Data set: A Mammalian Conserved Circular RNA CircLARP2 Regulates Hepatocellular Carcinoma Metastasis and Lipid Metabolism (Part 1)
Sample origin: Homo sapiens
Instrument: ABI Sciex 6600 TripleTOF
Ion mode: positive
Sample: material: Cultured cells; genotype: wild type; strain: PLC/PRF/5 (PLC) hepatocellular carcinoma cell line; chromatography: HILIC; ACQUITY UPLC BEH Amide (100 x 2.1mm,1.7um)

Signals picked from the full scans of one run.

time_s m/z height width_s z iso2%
520 716.723 1.1e4 5 - -
520 343.144 2.4e3 6 - -
520 1074.325 1.7e4 6 - -
520 1074.210 1.7e4 5 2 -
520 955.291 1.6e4 4 - -
520 781.425 1.5e4 6 - -
520 779.245 1.3e4 5 - -
520 955.406 1.0e4 5 - -
520 859.968 1.0e4 5 - -
520 223.075 8.0e3 17 - -
520 1073.834 6.6e3 4 1 -
520 1077.079 6.0e3 5 - -
520 612.833 5.4e3 4 - -
520 1094.340 5.2e3 3 - -
520 1076.444 3.2e3 3 2 -
520 612.910 2.9e3 3 - -
520 614.335 2.7e3 4 - -
521 716.559 2.0e4 4 - -
521 1074.461 2.0e4 4 - -
521 659.671 2.0e4 4 - -
521 859.568 2.0e4 6 - -
521 714.474 1.9e4 5 3 -
521 955.186 1.9e4 5 - -
521 1071.966 1.8e4 5 - -
521 781.520 1.8e4 7 - -
521 716.474 1.8e4 6 - -
521 952.186 1.7e4 5 1 -
521 1074.081 1.6e4 4 2 -
521 857.877 1.5e4 7 - -
521 857.071 1.5e4 5 - -
521 1071.086 1.4e4 5 1 -
521 859.369 1.2e4 3 2 -
521 715.063 1.2e4 5 - -
521 781.877 1.0e4 5 - -
521 661.440 9.4e3 3 - -
521 661.514 9.1e3 5 - -
521 1073.956 8.1e3 6 - -
521 716.806 7.6e3 6 - -
521 661.359 7.1e3 5 - -
521 661.592 7.0e3 3 - -
521 780.064 6.9e3 5 - -
521 781.969 5.5e3 5 1 -
521 861.760 5.4e3 3 - -
521 957.405 5.2e3 5 - -
521 612.620 4.9e3 5 - -
521 612.699 4.8e3 5 - -
521 726.730 4.8e3 3 - -
521 612.839 4.2e3 5 - -
521 861.971 4.0e3 5 - -
521 503.313 3.8e3 7 - -
521 783.693 3.8e3 5 - -
521 955.638 3.5e3 3 - -
521 1094.465 3.4e3 5 - -
521 860.169 3.3e3 3 1 -
521 1070.975 3.3e3 3 - -
521 955.520 3.3e3 5 - -
521 861.657 3.0e3 4 - -
521 1076.316 2.9e3 2 2 -
521 780.156 2.9e3 5 - -
521 1068.123 2.8e3 3 - -
521 614.194 2.5e3 3 - -
521 1094.590 2.3e3 3 - -
521 718.303 2.3e3 5 - -
522 859.768 1.8e4 5 - -
522 659.748 1.8e4 5 - -
522 1072.079 1.7e4 4 - -
522 781.510 1.6e4 6 - -
522 857.865 1.1e4 7 - -
522 716.393 1.1e4 7 3 -
522 781.332 1.0e4 3 - -
522 659.593 9.9e3 6 - -
522 660.055 9.4e3 4 - -
522 716.314 9.2e3 7 3 -
522 954.738 9.0e3 6 - -
522 714.395 8.9e3 5 - -
522 389.122 7.9e3 5 - -
522 957.513 6.7e3 3 - -
522 1070.957 5.5e3 5 - -
522 783.515 4.5e3 4 - -
522 783.607 4.2e3 4 - -
522 957.855 3.1e3 3 - -
522 714.311 2.9e3 2 - -
522 716.888 2.9e3 3 1 -
522 957.738 2.6e3 3 - -
522 817.452 2.6e3 3 - -
522 857.965 9.9e3 4 - -
522 716.304 6.6e3 3 3 -
522 860.066 6.3e3 3 - -
522 661.290 6.2e3 3 - -
522 660.131 5.8e3 3 - -
522 957.294 5.5e3 6 3 -
522 783.422 4.6e3 3 - -
522 861.860 4.5e3 3 - -
522 659.518 4.3e3 5 - -
522 952.080 3.1e3 4 - -
522 326.008 2.4e3 5 - -
522 718.387 2.3e3 5 - -
523 232.170 7.8e3 10 - -
523 954.631 3.1e3 6 - -
523 861.558 2.9e3 5 - -
523 661.746 2.8e3 5 - -
523 111.092 2.5e3 5 - -
524 659.980 1.3e4 6 - -
524 779.973 1.2e4 7 - -
524 779.880 1.0e4 2 - -
524 252.162 4.4e3 12 - -
524 326.013 2.7e3 12 - -
525 146.027 2.8e3 8 - -
525 83.061 2.4e3 16 - -
525 405.008 4.2e3 21 - -
525 428.103 3.2e3 16 - -
525 685.282 2.7e3 4 - -
525 429.103 2.2e3 6 - -
526 369.250 2.6e3 10 - -
526 242.639 5.0e3 2 - -
526 716.638 4.8e3 2 - -
526 249.055 2.8e3 3 - -
526 504.318 2.6e3 1 - -
526 340.025 2.5e3 25 - -
526 447.249 2.4e3 2 - -
527 359.184 7.9e3 29 1 -
527 659.751 4.6e3 2 - -
527 418.569 2.6e3 6 - -
527 84.082 4.7e3 2 - -
527 1071.698 4.7e3 2 - -
527 113.106 3.2e3 1 - -
527 418.229 3.2e3 4 - -
527 116.071 2.4e3 13 - -
528 192.031 3.0e3 21 - -
528 298.095 6.4e3 19 - -
528 72.080 3.1e3 20 - -
528 189.178 2.2e3 13 - -
528 111.054 2.9e3 3 - -
528 714.564 2.5e3 2 - -
529 232.168 8.1e3 24 1 -
529 116.069 2.7e3 11 - -
529 205.086 2.5e3 3 - -
530 359.189 5.9e3 6 - -
530 779.798 2.7e3 4 - -
530 263.052 7.3e3 13 - -
530 258.110 4.0e3 8 - -
531 189.159 7.0e3 22 - -
531 183.509 5.7e3 8 - -
531 149.022 4.0e3 24 - -
532 447.577 4.2e3 9 - -
532 952.400 3.4e3 2 - -
532 223.072 6.4e3 14 - -
532 205.083 3.6e3 8 - -
533 298.185 8.2e3 19 - -
533 715.976 3.9e3 3 - -
533 503.310 2.3e3 4 - -
533 170.091 1.4e4 45 - -
533 205.156 9.0e3 4 - -
533 124.086 6.3e3 50 1 -
533 116.072 2.5e3 5 - -
534 298.094 1.0e4 10 1 -
534 780.793 4.2e3 3 - -
534 715.893 2.6e3 3 - -
535 111.091 2.5e3 14 - -
535 326.010 2.4e3 17 - -
535 146.983 3.3e3 6 - -
536 74.097 4.5e3 12 - -
536 343.144 1.4e4 24 1 -
536 447.246 7.6e3 15 1 -
536 130.084 7.2e3 6 - -
536 685.284 6.5e3 6 - -
536 258.106 3.7e3 5 - -
536 264.046 3.1e3 5 - -
537 670.364 4.5e3 12 1 -
537 400.144 1.8e4 55 - -
537 359.185 7.4e3 24 - -
537 447.584 5.2e3 2 3 -
537 171.148 2.6e3 10 - -
537 401.142 6.2e3 33 - -
537 157.059 4.6e3 18 - -
537 389.116 4.2e3 3 - -
537 242.642 3.2e3 12 - -
538 656.846 2.4e3 6 - -
538 183.505 4.3e3 4 - -
538 343.644 3.2e3 7 - -
539 438.234 5.1e3 4 - -
539 447.575 4.4e3 3 - -
539 656.349 4.0e3 14 - -
539 166.061 2.8e3 2 - -
539 158.092 2.6e3 22 - -
539 670.866 2.6e3 18 - -
540 437.907 5.2e3 2 - -
540 355.152 8.0e3 19 - -
540 249.055 3.2e3 13 - -
540 656.854 2.9e3 10 1 -
540 166.064 2.8e3 1 - -
541 74.095 4.4e3 4 - -
541 264.045 3.1e3 3 - -
541 205.154 7.6e3 12 - -
541 438.240 3.3e3 5 3 -
541 222.025 3.1e3 2 - -
541 298.099 6.5e3 2 - -
541 299.189 2.3e3 13 - -
541 241.030 5.4e3 27 - -
541 157.061 4.7e3 4 1 -
